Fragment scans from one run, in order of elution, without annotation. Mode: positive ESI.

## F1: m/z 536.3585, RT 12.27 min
<peaks>
86.0958, 0.04
104.1066, 1.00
105.1103, 0.05
132.1018, 0.20
536.3580, 0.59
</peaks>

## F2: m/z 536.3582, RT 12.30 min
<peaks>
86.0963, 0.04
104.1069, 1.00
105.1099, 0.05
132.1019, 0.22
536.3584, 0.44
</peaks>

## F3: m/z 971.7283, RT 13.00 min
<peaks>
104.1066, 0.26
482.3613, 0.11
490.3741, 1.00
494.3603, 0.07
971.7245, 0.42
</peaks>

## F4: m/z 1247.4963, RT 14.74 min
<peaks>
125.1198, 0.06
152.1433, 0.04
216.0636, 0.12
278.2854, 0.09
293.3080, 0.20
420.2123, 0.04
592.2253, 1.00
624.2516, 0.10
1247.4950, 0.41
</peaks>

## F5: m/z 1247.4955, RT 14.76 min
<peaks>
125.1202, 0.05
152.1429, 0.05
216.0625, 0.14
278.2853, 0.11
293.3082, 0.22
438.2222, 0.05
592.2247, 1.00
624.2495, 0.10
625.2553, 0.03
1247.4944, 0.41
</peaks>

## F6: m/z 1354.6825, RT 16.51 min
<peaks>
669.3311, 1.00
686.3571, 0.48
1354.6782, 0.14
</peaks>

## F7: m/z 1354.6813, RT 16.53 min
<peaks>
669.3306, 1.00
686.3563, 0.40
1354.6786, 0.12
</peaks>

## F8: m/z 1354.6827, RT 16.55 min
<peaks>
669.3305, 1.00
686.3564, 0.49
1354.6780, 0.14
</peaks>

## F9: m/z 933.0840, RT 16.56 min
<peaks>
184.0732, 0.02
791.1561, 0.12
814.0507, 0.02
859.0471, 0.15
874.0696, 0.03
933.0829, 1.00
</peaks>

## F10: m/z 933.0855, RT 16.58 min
<peaks>
184.0730, 0.01
717.1184, 0.02
791.1553, 0.11
814.0524, 0.03
859.0468, 0.12
933.0841, 1.00
</peaks>

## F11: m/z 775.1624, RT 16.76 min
<peaks>
184.0733, 0.09
559.1964, 0.07
574.2228, 0.03
633.2337, 0.14
656.1274, 0.09
683.1133, 0.02
701.1233, 0.24
775.1608, 1.00
</peaks>

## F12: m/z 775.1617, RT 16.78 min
<peaks>
184.0731, 0.08
515.2103, 0.02
559.1971, 0.05
574.2208, 0.02
633.2354, 0.12
656.1285, 0.07
701.1244, 0.22
775.1608, 1.00
</peaks>

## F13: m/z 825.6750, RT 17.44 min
<peaks>
184.0740, 0.31
191.1072, 0.38
395.3319, 0.20
413.3420, 1.00
</peaks>

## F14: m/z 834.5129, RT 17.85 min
<peaks>
104.1067, 0.19
132.1013, 0.07
137.0595, 0.24
184.0732, 0.44
231.1740, 0.10
249.1855, 0.19
277.1798, 1.00
341.3055, 0.06
364.2113, 0.05
617.4772, 0.12
649.5033, 0.13
802.4840, 0.10
832.5894, 0.24
834.5101, 0.47
</peaks>

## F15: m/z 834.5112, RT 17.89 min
<peaks>
104.1069, 0.11
132.1023, 0.05
137.0597, 0.21
184.0737, 0.33
231.1752, 0.10
249.1856, 0.20
277.1802, 1.00
341.3050, 0.06
364.2117, 0.05
617.4789, 0.13
649.5032, 0.11
802.4846, 0.09
832.5912, 0.16
834.5116, 0.42
</peaks>

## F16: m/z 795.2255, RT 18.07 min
<peaks>
86.0958, 0.03
184.0735, 0.81
561.2484, 0.05
621.2733, 0.03
653.2993, 0.03
703.1782, 0.15
731.1709, 0.03
763.1996, 0.08
792.5667, 0.04
795.2226, 1.00
</peaks>

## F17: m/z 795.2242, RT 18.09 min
<peaks>
184.0736, 0.73
561.2489, 0.05
621.2717, 0.06
653.2952, 0.04
703.1772, 0.21
731.1730, 0.06
763.1980, 0.10
792.5627, 0.04
795.2237, 1.00
</peaks>

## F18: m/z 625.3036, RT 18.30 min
<peaks>
491.2079, 0.19
565.2803, 0.04
593.2754, 0.38
623.0310, 0.17
625.3013, 1.00
</peaks>

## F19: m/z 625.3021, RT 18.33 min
<peaks>
491.2082, 0.17
550.2574, 0.03
593.2758, 0.43
623.0312, 0.21
625.3012, 1.00
</peaks>

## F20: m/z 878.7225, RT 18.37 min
<peaks>
95.0856, 0.05
104.1073, 0.06
159.1169, 0.04
184.0740, 0.56
191.1078, 0.07
379.3366, 1.00
397.3469, 0.19
431.3513, 0.17
448.3788, 0.09
</peaks>

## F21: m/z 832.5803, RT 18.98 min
<peaks>
104.1064, 0.16
132.1019, 0.06
184.0735, 1.00
830.5758, 0.04
832.5811, 0.32
</peaks>

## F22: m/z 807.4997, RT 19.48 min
<peaks>
86.0955, 0.03
184.0734, 1.00
365.0785, 0.04
383.0877, 0.14
415.1134, 0.05
790.5739, 0.04
807.4985, 0.22
</peaks>

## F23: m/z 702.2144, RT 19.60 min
<peaks>
73.0462, 0.45
223.0641, 0.75
225.0440, 0.21
266.9995, 0.32
281.0516, 0.39
285.0107, 0.34
297.0826, 0.21
299.0628, 0.38
341.0179, 0.22
355.0701, 0.65
359.0301, 0.24
371.1014, 1.00
429.0888, 0.22
445.1205, 0.47
</peaks>

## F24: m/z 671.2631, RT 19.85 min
<peaks>
338.3436, 0.04
579.2167, 0.32
607.2115, 0.25
639.2358, 0.15
671.2622, 1.00
</peaks>

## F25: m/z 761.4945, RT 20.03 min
<peaks>
86.0963, 0.04
184.0737, 0.90
283.1077, 0.09
311.1027, 0.13
327.0981, 0.30
337.0818, 0.07
355.0933, 0.34
387.1200, 1.00
729.4656, 0.86
761.4933, 0.37
</peaks>

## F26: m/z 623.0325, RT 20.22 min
<peaks>
111.0448, 0.11
137.0600, 0.68
249.1863, 0.10
277.1801, 0.31
289.9433, 0.12
331.9538, 0.25
393.9721, 0.35
413.9778, 0.18
455.9893, 0.20
540.0070, 0.61
623.0324, 1.00
</peaks>

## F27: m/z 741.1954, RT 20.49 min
<peaks>
73.0461, 0.40
147.0657, 0.45
149.0450, 0.41
207.0327, 0.14
221.0851, 0.38
225.0432, 0.15
239.0960, 0.19
281.0515, 1.00
299.0620, 0.72
341.0186, 0.24
355.0708, 0.23
359.0294, 0.22
429.0889, 0.37
503.1075, 0.54
</peaks>

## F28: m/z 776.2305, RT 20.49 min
<peaks>
73.0462, 0.50
147.0659, 0.16
184.0737, 0.37
223.0642, 0.62
266.9996, 0.36
281.0516, 0.52
285.0111, 0.31
297.0828, 0.22
299.0627, 0.47
341.0182, 0.34
355.0703, 0.99
359.0294, 0.28
371.1017, 1.00
445.1198, 0.41
</peaks>

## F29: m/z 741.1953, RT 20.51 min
<peaks>
73.0463, 0.34
147.0656, 0.43
149.0449, 0.34
207.0326, 0.13
221.0845, 0.37
225.0434, 0.14
239.0955, 0.16
281.0516, 1.00
299.0622, 0.69
341.0183, 0.24
355.0700, 0.25
359.0291, 0.21
429.0891, 0.38
503.1077, 0.52
</peaks>

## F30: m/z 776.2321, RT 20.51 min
<peaks>
73.0462, 0.40
149.0453, 0.17
184.0737, 0.20
223.0642, 0.57
266.9992, 0.31
281.0512, 0.49
285.0101, 0.29
297.0829, 0.21
299.0628, 0.37
341.0182, 0.32
355.0704, 0.86
359.0297, 0.25
371.1018, 1.00
445.1205, 0.39
</peaks>

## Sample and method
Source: Montastraea cavernosa
Instrument: impact II
Preparation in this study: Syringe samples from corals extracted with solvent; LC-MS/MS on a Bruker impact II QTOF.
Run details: health: apparently healthy; material: coral syringe sample
Dataset: Broward County SCTLD Diseased, Recovered, Healthy Corals, Cultured Symbiodiniaceae
Keywords: Stony Coral Tissue Loss Disease, Montastraea cavernosa, Cultured Symbiodiniaceae, Field Corals, Corals, Broward County
MassIVE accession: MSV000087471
